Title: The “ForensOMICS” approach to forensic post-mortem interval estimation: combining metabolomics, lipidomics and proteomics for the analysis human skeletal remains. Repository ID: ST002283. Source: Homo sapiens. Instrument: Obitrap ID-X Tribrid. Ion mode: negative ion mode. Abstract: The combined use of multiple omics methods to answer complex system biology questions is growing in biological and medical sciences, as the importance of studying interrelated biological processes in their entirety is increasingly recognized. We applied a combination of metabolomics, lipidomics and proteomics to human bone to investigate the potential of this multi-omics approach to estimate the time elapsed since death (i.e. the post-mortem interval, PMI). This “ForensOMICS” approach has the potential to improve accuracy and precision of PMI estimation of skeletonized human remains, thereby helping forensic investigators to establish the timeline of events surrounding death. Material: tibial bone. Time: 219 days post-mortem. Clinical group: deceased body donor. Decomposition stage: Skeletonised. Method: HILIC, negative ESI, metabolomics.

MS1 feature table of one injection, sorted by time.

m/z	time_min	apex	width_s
768.729	11.47	3.1e4	7
719.567	11.47	2.9e4	11
876.611	11.49	4.1e4	35
887.839	11.49	3.0e4	5
800.592	11.50	2.9e4	66
1027.685	11.53	2.9e4	22
377.242	11.53	2.8e4	9
791.605	11.54	1.2e5	33
823.616	11.54	9.6e4	101
593.549	11.54	6.4e4	5
1086.745	11.54	4.6e4	14
992.637	11.54	4.0e4	22
905.602	11.54	3.4e4	57
793.608	11.54	3.4e4	17
901.634	11.54	3.0e4	4
1053.796	11.54	2.7e4	21
1109.854	11.54	2.7e4	3
849.746	11.58	8.4e4	6
935.731	11.58	3.9e4	4
895.752	11.59	3.0e4	5
755.726	11.61	4.6e4	10
857.557	11.61	3.9e4	66
786.708	11.61	5.5e4	6
617.596	11.61	3.1e4	5
752.711	11.62	5.7e4	5
742.682	11.62	4.0e4	3
796.737	11.63	8.8e4	4
1044.699	11.63	6.1e4	53
904.601	11.63	5.7e4	49
1046.701	11.63	3.2e4	37
729.710	11.64	6.2e4	7
899.628	11.64	3.1e4	7
1029.808	11.70	3.0e4	4
1034.675	11.71	4.0e4	62
944.620	11.72	6.9e4	64
1045.701	11.72	5.3e4	57
561.559	11.73	5.1e4	6
825.584	11.76	1.6e5	104
881.662	11.79	9.1e4	122
856.737	11.79	2.9e4	4
895.578	11.82	4.8e4	73
997.683	11.83	5.4e4	94
839.614	11.83	3.3e4	38
903.599	11.84	7.2e4	21
771.748	11.84	4.6e4	8
810.753	11.85	3.5e4	5
811.712	11.86	4.2e4	8
796.760	11.87	5.3e4	11
838.734	11.87	3.1e4	9
837.728	11.87	2.9e4	6
998.686	11.89	4.9e4	94
780.741	11.91	3.3e4	5
778.727	11.92	3.3e4	5
795.757	11.93	8.8e4	9
717.710	11.93	6.0e4	6
1035.676	11.93	3.4e4	35
789.605	11.93	3.0e4	13
853.605	11.93	2.8e4	111
849.628	11.95	3.2e4	46
718.714	11.96	3.2e4	7
838.615	11.97	1.1e5	83
834.654	11.97	9.9e4	121
896.581	11.97	3.9e4	53
1149.875	11.97	2.9e4	21
852.602	12.05	4.0e4	42
835.651	12.06	3.9e4	35
784.760	12.07	5.2e4	8
824.768	12.08	3.4e4	6
780.742	12.09	4.4e4	6
783.757	12.10	7.7e4	10
809.772	12.10	3.7e4	10
940.628	12.10	3.4e4	31
894.649	12.11	8.9e4	80
918.751	12.11	5.1e4	6
908.722	12.11	4.1e4	5
377.242	12.12	2.9e4	6
757.741	12.13	6.0e4	7
850.633	12.13	3.0e4	19
810.775	12.14	3.1e4	10
492.819	12.20	2.7e4	21
827.583	12.22	1.1e5	91
826.586	12.22	1.0e5	106
786.629	12.22	5.8e4	5
1027.685	12.23	3.0e4	22
560.806	12.23	2.7e4	13
896.652	12.25	3.8e4	23
999.685	12.25	3.0e4	30
939.627	12.26	6.6e4	90
947.648	12.26	4.9e4	25
938.694	12.26	2.8e4	12
1087.748	12.27	3.6e4	17
945.645	12.28	1.6e5	77
982.676	12.28	3.2e4	23
1006.798	12.28	3.0e4	25
828.584	12.29	5.4e4	83
589.590	12.31	3.3e4	10
865.759	12.32	4.9e4	7
733.705	12.35	2.8e4	5
839.743	12.36	4.1e4	7
831.652	12.39	5.0e4	14
759.721	12.39	4.5e4	6
849.803	12.40	4.1e4	9
488.322	12.41	2.7e4	50
847.667	12.46	6.1e4	67
745.741	12.46	5.2e4	6
882.660	12.48	3.1e4	34
832.655	12.49	3.4e4	42
937.626	12.50	1.5e5	116
946.648	12.50	1.0e5	80
1052.872	12.50	2.9e4	4
905.691	12.50	2.8e4	34
991.636	12.53	4.2e4	25
1050.799	12.53	4.0e4	23
916.669	12.54	4.5e4	91
906.693	12.54	2.7e4	76
1091.844	12.56	4.8e4	25
808.773	12.56	3.0e4	4
811.788	12.57	1.0e5	9
895.652	12.57	6.4e4	88
837.803	12.58	5.0e4	11
848.669	12.59	5.3e4	95
377.242	12.61	2.9e4	15
785.773	12.63	7.3e4	7
948.649	12.65	2.8e4	20
871.631	12.70	5.8e4	75
1092.846	12.72	4.3e4	24
913.677	12.77	3.7e4	14
1051.797	12.77	3.7e4	64
1093.845	12.78	4.8e4	10
999.833	12.80	4.0e4	3
1026.688	12.80	3.3e4	82
861.779	12.80	2.9e4	9
879.841	12.80	2.7e4	10
893.791	12.81	4.8e4	8
919.808	12.82	3.8e4	8
761.736	12.85	4.6e4	5
877.834	12.87	1.1e5	10
867.775	12.88	4.7e4	6
787.752	12.90	3.5e4	7
1005.795	12.91	4.2e4	91
773.773	12.94	5.8e4	6
875.783	12.97	3.5e4	4
774.776	12.97	2.9e4	6
873.699	12.99	3.2e4	33
1069.730	13.00	3.9e4	81
839.819	13.03	9.4e4	6
865.835	13.03	7.7e4	9
945.787	13.03	4.8e4	4
377.299	13.06	2.8e4	55
891.850	13.06	3.9e4	9
813.804	13.09	4.4e4	9
1070.729	13.15	3.4e4	44
980.675	13.18	9.5e4	113
912.678	13.18	9.0e4	53
377.242	13.21	2.8e4	14
1071.728	13.22	2.8e4	12
1016.824	13.24	2.8e4	19
856.845	13.26	4.4e4	7
947.837	13.27	7.7e4	9
1015.822	13.27	4.0e4	13
973.852	13.28	3.2e4	8
921.821	13.28	8.1e4	7
931.881	13.28	3.9e4	10
916.830	13.28	2.7e4	8
948.841	13.29	5.8e4	10
915.827	13.31	3.0e4	10
889.811	13.31	2.8e4	7
979.672	13.32	1.1e5	135
999.834	13.32	5.9e4	4
828.823	13.33	1.5e5	8
851.782	13.36	3.5e4	5
895.807	13.36	3.0e4	6
829.826	13.37	5.1e4	6
937.699	13.37	4.8e4	52
1065.996	13.37	3.3e4	6
801.804	13.44	3.9e4	6
919.881	13.50	6.9e4	9
867.850	13.51	1.4e5	8
851.783	13.54	6.9e4	5
688.766	13.57	2.7e4	16
1067.807	13.60	2.9e4	32
841.835	13.61	3.4e4	9
981.759	13.61	2.8e4	48
1077.834	13.62	6.1e4	72
988.695	13.63	6.2e4	50
1179.843	13.64	2.8e4	13
987.693	13.67	8.7e4	51
936.696	13.67	7.0e4	51
923.709	13.67	6.9e4	69
989.695	13.67	3.6e4	25
938.700	13.67	2.9e4	26
977.875	13.68	3.8e4	7
975.868	13.70	1.4e5	7
1111.850	13.70	4.8e4	12
1044.859	13.70	3.7e4	6
943.857	13.71	5.1e4	7
949.852	13.73	1.0e5	8
884.875	13.73	5.9e4	7
1043.855	13.73	5.3e4	8
917.842	13.73	4.1e4	7
